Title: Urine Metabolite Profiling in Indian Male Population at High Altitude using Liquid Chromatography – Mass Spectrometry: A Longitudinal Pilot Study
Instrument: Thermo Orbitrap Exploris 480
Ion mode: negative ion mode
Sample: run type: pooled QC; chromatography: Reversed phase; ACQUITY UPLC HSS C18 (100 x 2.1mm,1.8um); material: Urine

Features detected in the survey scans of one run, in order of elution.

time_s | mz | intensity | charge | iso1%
425 | 322.132 | 2.3e6 | - | -
426 | 775.337 | 1.1e7 | - | -
426 | 401.180 | 1.0e7 | - | -
426 | 725.264 | 9.8e6 | - | -
426 | 389.217 | 9.7e6 | 1 | 22
426 | 299.149 | 7.1e6 | - | -
426 | 568.241 | 6.7e6 | - | -
426 | 338.069 | 6.3e6 | - | -
426 | 355.139 | 6.1e6 | - | -
426 | 443.173 | 5.7e6 | - | -
426 | 501.233 | 5.6e6 | 1 | 40
426 | 293.150 | 4.7e6 | - | -
426 | 323.113 | 4.1e6 | - | -
426 | 821.378 | 4.0e6 | 1 | 71
426 | 354.137 | 3.9e6 | - | -
426 | 329.123 | 3.5e6 | - | -
426 | 801.353 | 3.2e6 | - | -
426 | 715.316 | 3.1e6 | - | -
426 | 819.362 | 3.0e6 | - | -
426 | 749.321 | 2.8e6 | - | -
426 | 799.337 | 2.3e6 | - | -
426 | 453.138 | 2.2e6 | - | -
427 | 239.092 | 1.8e7 | - | -
427 | 463.253 | 1.4e7 | 1 | 29
427 | 377.217 | 1.4e7 | 1 | 21
427 | 817.384 | 1.1e7 | - | -
427 | 287.059 | 1.1e7 | 1 | 16
427 | 211.097 | 1.1e7 | - | -
427 | 395.116 | 1.1e7 | - | -
427 | 327.090 | 8.8e6 | - | -
427 | 629.352 | 8.4e6 | - | -
427 | 437.144 | 7.8e6 | - | -
427 | 729.296 | 7.2e6 | - | -
427 | 727.280 | 6.8e6 | - | -
427 | 371.170 | 6.7e6 | - | -
427 | 271.064 | 5.3e6 | - | -
427 | 301.201 | 4.0e6 | - | -
427 | 349.185 | 3.8e6 | - | -
427 | 489.232 | 3.7e6 | - | -
427 | 364.179 | 3.7e6 | - | -
427 | 469.170 | 3.1e6 | - | -
427 | 659.254 | 3.0e6 | - | -
427 | 789.353 | 2.8e6 | - | -
427 | 331.175 | 2.8e6 | - | -
427 | 777.353 | 2.6e6 | - | -
427 | 747.342 | 2.6e6 | - | -
427 | 873.409 | 2.3e6 | - | -
428 | 391.196 | 1.7e7 | 1 | 25
428 | 359.133 | 1.6e7 | 1 | 21
428 | 397.112 | 1.3e7 | - | -
428 | 266.085 | 1.1e7 | - | -
428 | 359.170 | 1.0e7 | - | -
428 | 372.147 | 9.7e6 | - | -
428 | 267.090 | 8.7e6 | - | -
428 | 771.342 | 8.2e6 | - | -
428 | 339.144 | 7.0e6 | - | -
428 | 270.080 | 6.9e6 | - | -
428 | 859.430 | 6.0e6 | - | -
428 | 345.064 | 4.6e6 | - | -
428 | 624.337 | 4.2e6 | - | -
428 | 458.210 | 2.9e6 | - | -
428 | 423.141 | 2.4e6 | - | -
429 | 319.139 | 1.2e7 | - | -
429 | 295.165 | 1.1e7 | - | -
429 | 533.295 | 8.7e6 | 1 | 27
429 | 401.217 | 6.3e6 | - | -
429 | 346.132 | 6.3e6 | - | -
429 | 301.165 | 5.8e6 | - | -
429 | 374.163 | 5.6e6 | - | -
429 | 527.284 | 4.7e6 | - | -
429 | 399.201 | 4.0e6 | - | -
429 | 387.237 | 2.6e6 | - | -
430 | 283.165 | 1.6e7 | - | -
430 | 311.149 | 1.3e7 | 1 | 24
430 | 471.222 | 1.2e7 | 1 | 24
430 | 403.196 | 1.1e7 | 1 | 32
430 | 319.048 | 7.4e6 | - | -
430 | 626.353 | 6.7e6 | - | -
430 | 640.332 | 5.8e6 | - | -
430 | 415.232 | 4.9e6 | - | -
430 | 281.012 | 4.9e6 | - | -
430 | 473.238 | 4.8e6 | - | -
430 | 363.165 | 4.7e6 | - | -
430 | 367.175 | 4.7e6 | - | -
430 | 773.321 | 3.8e6 | - | -
430 | 863.425 | 3.4e6 | - | -
430 | 231.123 | 3.0e6 | - | -
430 | 557.295 | 2.6e6 | - | -
430 | 435.258 | 2.5e6 | - | -
431 | 269.139 | 1.9e7 | 1 | 14
431 | 163.076 | 1.9e7 | - | -
431 | 113.024 | 1.7e7 | - | -
431 | 525.269 | 1.4e7 | 1 | 28
431 | 475.196 | 1.2e7 | 1 | 29
431 | 819.342 | 1.1e7 | - | -
431 | 309.145 | 1.1e7 | - | -
431 | 503.248 | 1.0e7 | 1 | 31
431 | 375.074 | 9.5e6 | - | -
431 | 485.237 | 9.0e6 | - | -
431 | 571.147 | 8.8e6 | 1 | 37
431 | 238.077 | 7.0e6 | - | -
431 | 643.368 | 6.8e6 | 1 | 39
431 | 169.123 | 6.1e6 | - | -
431 | 530.295 | 5.0e6 | - | -
431 | 223.006 | 4.6e6 | - | -
431 | 753.296 | 2.8e6 | - | -
431 | 914.444 | 2.6e6 | - | -
432 | 327.107 | 1.5e7 | - | -
432 | 235.133 | 1.5e7 | - | -
432 | 217.017 | 1.4e7 | - | -
432 | 417.175 | 1.3e7 | 1 | 25
432 | 681.239 | 1.2e7 | 1 | 42
432 | 751.316 | 1.2e7 | - | -
432 | 523.253 | 1.2e7 | - | -
432 | 373.149 | 1.1e7 | - | -
432 | 295.154 | 1.0e7 | - | -
432 | 405.211 | 1.0e7 | - | -
432 | 777.298 | 7.0e6 | - | -
432 | 669.276 | 6.1e6 | - | -
432 | 483.258 | 5.7e6 | - | -
432 | 657.274 | 4.1e6 | - | -
432 | 289.165 | 4.0e6 | - | -
432 | 457.116 | 3.8e6 | - | -
432 | 765.295 | 3.4e6 | - | -
432 | 823.373 | 3.0e6 | - | -
432 | 627.137 | 2.9e6 | - | -
432 | 743.348 | 2.7e6 | - | -
432 | 845.414 | 2.7e6 | - | -
432 | 599.142 | 2.2e6 | - | -
433 | 745.363 | 1.4e7 | 1 | 30
433 | 753.332 | 6.8e6 | - | -
433 | 569.132 | 4.5e6 | - | -
433 | 567.116 | 3.6e6 | - | -
433 | 773.303 | 3.5e6 | - | -
433 | 361.092 | 3.3e6 | - | -
433 | 336.148 | 2.9e6 | - | -
433 | 281.175 | 2.8e6 | - | -
433 | 344.152 | 2.7e6 | - | -
433 | 427.178 | 2.4e6 | - | -
433 | 235.097 | 2.3e6 | - | -
433 | 841.419 | 2.2e6 | - | -
434 | 553.137 | 1.4e7 | 1 | 27
434 | 274.111 | 1.1e7 | - | -
434 | 771.288 | 1.0e7 | - | -
434 | 179.071 | 8.5e6 | - | -
434 | 285.043 | 7.2e6 | - | -
434 | 673.252 | 6.7e6 | - | -
434 | 355.102 | 6.4e6 | - | -
434 | 857.416 | 5.4e6 | - | -
434 | 767.311 | 5.2e6 | - | -
434 | 783.306 | 5.2e6 | - | -
434 | 687.231 | 5.1e6 | - | -
434 | 290.142 | 4.6e6 | - | -
434 | 358.132 | 3.8e6 | - | -
434 | 549.163 | 3.6e6 | - | -
434 | 414.194 | 3.2e6 | - | -
434 | 499.217 | 2.9e6 | - | -
434 | 623.341 | 2.7e6 | - | -
435 | 281.138 | 1.8e7 | 1 | 13
435 | 769.327 | 1.4e7 | 1 | 46
435 | 408.147 | 1.4e7 | - | -
435 | 463.232 | 1.2e7 | 1 | 35
435 | 855.400 | 1.1e7 | - | -
435 | 391.232 | 1.0e7 | 1 | 27
435 | 381.136 | 9.5e6 | - | -
435 | 771.342 | 9.0e6 | - | -
435 | 367.211 | 6.1e6 | - | -
435 | 843.400 | 5.9e6 | - | -
435 | 725.283 | 4.9e6 | 1 | 42
435 | 841.384 | 4.8e6 | - | -
435 | 897.408 | 4.1e6 | - | -
435 | 473.180 | 3.4e6 | - | -
435 | 263.004 | 3.3e6 | - | -
435 | 847.393 | 3.0e6 | - | -
435 | 853.384 | 2.7e6 | - | -
435 | 395.206 | 2.3e6 | - | -
436 | 212.128 | 1.3e7 | - | -
436 | 532.311 | 9.1e6 | 1 | 24
436 | 319.121 | 9.1e6 | - | -
436 | 529.264 | 7.9e6 | 1 | 27
436 | 355.175 | 6.0e6 | - | -
436 | 403.232 | 5.8e6 | - | -
436 | 351.143 | 5.1e6 | - | -
436 | 727.298 | 5.0e6 | - | -
436 | 811.336 | 4.0e6 | - | -
436 | 507.222 | 3.9e6 | - | -
436 | 445.189 | 2.8e6 | - | -
436 | 483.186 | 2.6e6 | - | -
436 | 323.149 | 2.5e6 | - | -
437 | 267.123 | 1.1e7 | - | -
437 | 659.236 | 1.1e7 | - | -
437 | 497.237 | 1.1e7 | - | -
437 | 657.220 | 5.6e6 | - | -
437 | 673.215 | 5.1e6 | - | -
437 | 341.159 | 4.9e6 | - | -
437 | 149.060 | 3.4e6 | - | -
437 | 661.252 | 2.6e6 | - | -
439 | 299.095 | 1.6e7 | 1 | 22
439 | 441.175 | 1.3e7 | - | -
439 | 585.163 | 1.0e7 | - | -
